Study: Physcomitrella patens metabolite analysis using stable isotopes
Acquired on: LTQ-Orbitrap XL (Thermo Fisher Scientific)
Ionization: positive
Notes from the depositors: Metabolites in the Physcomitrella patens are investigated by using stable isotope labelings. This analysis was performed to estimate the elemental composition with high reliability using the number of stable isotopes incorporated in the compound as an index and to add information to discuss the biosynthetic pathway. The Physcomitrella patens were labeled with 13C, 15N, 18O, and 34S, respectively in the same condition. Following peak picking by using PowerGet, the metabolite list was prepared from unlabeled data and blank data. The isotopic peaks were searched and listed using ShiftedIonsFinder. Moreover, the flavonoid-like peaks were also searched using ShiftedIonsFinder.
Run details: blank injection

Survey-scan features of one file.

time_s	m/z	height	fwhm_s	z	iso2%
409	209.024	2.3e4	31	-	-
409	204.985	1.8e4	34	-	-
409	134.987	1.5e4	201	-	-
409	245.045	1.5e4	31	-	-
409	232.022	1.4e4	227	-	-
409	196.038	1.2e4	56	-	-
409	181.011	1.2e4	29	-	-
409	194.042	9.8e3	20	-	-
409	142.959	7.8e3	111	-	-
409	251.050	7.4e3	31	-	-
409	328.321	6.9e3	177	-	-
409	197.640	6.7e3	84	-	-
409	255.030	6.3e3	68	-	-
409	207.969	5.4e3	46	-	-
409	181.988	4.8e3	12	-	-
409	152.997	4.7e3	27	-	-
409	146.063	4.7e3	89	-	-
409	176.922	4.7e3	72	-	-
409	197.993	4.3e3	22	-	-
409	191.947	4.2e3	58	-	-
409	199.975	3.9e3	17	-	-
409	126.998	3.9e3	24	-	-
409	228.034	3.8e3	104	-	-
409	153.091	3.5e3	27	-	-
409	163.000	3.5e3	22	-	-
409	217.999	3.3e3	29	-	-
409	269.284	3.2e3	12	-	-
409	310.957	3.2e3	34	-	-
409	102.055	3.1e3	53	-	-
409	180.065	2.9e3	12	-	-
409	132.102	2.9e3	17	-	-
411	268.061	3.1e4	56	-	-
411	175.108	2.9e4	10	-	-
411	694.203	8.5e3	10	-	-
411	677.177	5.9e3	10	-	-
411	309.011	5.3e3	58	-	-
411	155.011	3.6e3	41	-	-
413	255.988	1.3e4	19	-	-
413	136.953	6.5e3	46	-	-
413	159.065	6.1e3	41	-	-
413	176.930	6.0e3	19	-	-
413	189.958	4.4e3	51	-	-
413	136.076	4.2e3	111	-	-
413	129.055	3.5e3	36	-	-
416	122.060	3.1e4	41	-	-
416	490.177	1.2e4	12	-	-
416	194.941	9.4e3	31	-	-
416	146.937	9.1e3	31	-	-
416	187.096	6.1e3	116	-	-
416	232.996	4.4e3	36	-	-
416	165.055	4.1e3	260	-	-
416	189.962	3.5e3	29	-	-
416	147.065	3.5e3	27	-	-
416	128.107	3.2e3	27	-	-
418	232.984	2.5e4	14	-	-
418	348.070	2.1e4	7	-	-
418	217.957	1.6e4	41	-	-
418	304.892	1.4e4	38	-	-
418	186.959	1.2e4	14	-	-
418	186.953	1.2e4	14	-	-
418	182.988	9.3e3	14	-	-
418	141.956	8.9e3	33	-	-
418	182.981	6.8e3	16	-	-
418	278.986	3.2e3	21	-	-
418	231.988	3.0e3	27	-	-
420	187.964	2.5e4	19	-	-
420	279.970	2.2e4	9	-	-
420	224.128	2.1e4	9	-	-
420	237.959	1.9e4	19	-	-
420	144.102	1.1e4	12	-	-
420	141.953	5.5e3	43	-	-
420	232.992	5.5e3	82	-	-
420	131.950	5.1e3	55	-	-
420	456.919	4.9e3	16	-	-
420	232.968	4.7e3	48	-	-
420	267.969	4.1e3	111	-	-
420	232.964	3.9e3	31	-	-
420	337.884	3.4e3	38	-	-
420	213.160	3.3e3	133	-	-
420	141.963	3.0e3	36	-	-
420	188.609	2.9e3	332	-	-
423	190.988	2.6e4	16	-	-
423	124.039	2.3e4	21	-	-
423	274.972	2.0e4	9	-	-
423	173.977	1.5e4	19	-	-
423	246.996	1.3e4	33	-	-
423	200.972	1.2e4	38	-	-
423	209.982	1.2e4	9	-	-
423	181.988	1.1e4	38	-	-
423	216.967	1.0e4	48	-	-
423	149.956	9.7e3	9	-	-
423	130.050	9.1e3	12	-	-
423	221.984	9.0e3	14	-	-
423	318.907	9.0e3	14	-	-
423	269.045	7.9e3	38	-	-
423	410.895	6.5e3	12	-	-
423	271.227	6.4e3	55	-	-
423	171.991	6.3e3	19	-	-
423	245.993	6.0e3	9	-	-
423	143.034	5.7e3	19	-	-
423	169.977	5.7e3	12	-	-
423	224.980	5.4e3	28	-	-
423	262.988	5.2e3	16	-	-
423	183.065	4.9e3	34	-	-
423	578.925	4.1e3	21	-	-
423	211.019	4.0e3	24	-	-
423	232.014	3.9e3	36	-	-
423	147.047	3.6e3	41	-	-
423	188.960	3.6e3	31	-	-
423	169.049	3.3e3	58	-	-
423	578.674	3.2e3	50	-	-
423	201.112	3.0e3	50	-	-
423	188.649	3.0e3	96	-	-
425	112.018	1.9e4	12	-	-
425	142.966	1.6e4	12	-	-
425	151.035	1.6e4	38	-	-
425	181.029	1.2e4	16	-	-
425	176.972	1.2e4	21	-	-
425	178.964	9.0e3	16	-	-
425	126.971	9.0e3	12	-	-
425	193.989	8.3e3	36	-	-
425	199.169	7.9e3	553	-	-
425	172.973	7.7e3	14	-	-
425	256.006	5.3e3	33	-	-
425	578.660	4.4e3	14	-	-
425	172.970	4.1e3	33	-	-
425	630.191	3.9e3	102	-	-
425	176.924	3.6e3	26	-	-
425	196.003	3.5e3	29	-	-
425	161.469	3.4e3	41	-	-
425	251.016	3.2e3	19	-	-
425	142.035	3.1e3	14	-	-
427	205.003	1.4e4	24	-	-
427	167.013	1.3e4	60	-	-
427	155.029	9.7e3	31	-	-
427	223.021	7.0e3	21	-	-
427	212.008	4.6e3	33	-	-
427	236.053	4.5e3	36	-	-
430	155.143	1.3e4	422	-	-
430	143.107	7.5e3	338	-	-
430	197.640	6.5e3	50	-	-
430	211.096	5.1e3	38	-	-
430	102.128	4.9e3	34	-	-
430	259.190	4.6e3	67	-	-
430	232.154	4.3e3	172	-	-
430	155.070	4.1e3	41	-	-
430	227.128	3.5e3	36	-	-
430	233.175	3.2e3	48	-	-
430	231.159	3.2e3	53	-	-
432	168.983	7.9e3	33	-	-
432	205.086	5.6e3	67	-	-
432	275.073	4.2e3	26	-	-
434	110.009	7.3e3	24	-	-
434	227.053	6.4e3	31	-	-
434	578.786	5.0e3	17	-	-
434	209.042	4.9e3	29	-	-
434	172.956	4.1e3	122	-	-
434	215.164	4.0e3	223	-	-
434	348.347	3.1e3	36	-	-
434	218.139	3.0e3	206	-	-
437	255.066	2.1e4	26	-	-
437	242.050	1.1e4	39	-	-
437	274.076	8.3e3	26	-	-
437	164.984	8.0e3	31	-	-
437	110.522	7.2e3	31	-	-
437	364.324	6.2e3	126	-	-
437	277.035	5.6e3	29	-	-
437	578.652	4.2e3	44	-	-
437	210.009	4.1e3	21	-	-
437	229.180	4.0e3	72	-	-
437	251.035	3.5e3	24	-	-
437	288.014	3.2e3	27	-	-
437	210.170	3.0e3	28	-	-
439	192.043	2.8e4	34	-	-
439	112.018	1.9e4	12	-	-
439	302.030	8.6e3	22	-	-
439	183.043	7.6e3	29	-	-
439	251.993	6.0e3	29	-	-
439	201.053	5.2e3	29	-	-
439	123.003	4.9e3	38	-	-
439	186.993	4.6e3	38	-	-
439	234.947	4.2e3	171	-	-
439	237.995	3.9e3	33	-	-
439	181.047	3.7e3	19	-	-
439	268.008	3.1e3	24	-	-
439	539.146	3.0e3	118	-	-
442	173.985	3.0e4	38	-	-
442	219.001	2.8e4	31	-	-
442	210.054	2.6e4	34	-	-
442	208.058	1.2e4	29	-	-
442	100.510	1.0e4	29	-	-
442	127.979	9.2e3	29	-	-
442	311.030	5.5e3	32	-	-
442	444.405	4.9e3	60	-	-
442	271.003	4.7e3	26	-	-
442	182.981	4.7e3	68	-	-
442	260.060	4.4e3	31	-	-
442	191.949	4.0e3	34	-	-
442	284.019	4.0e3	15	-	-
442	390.111	3.9e3	92	-	-
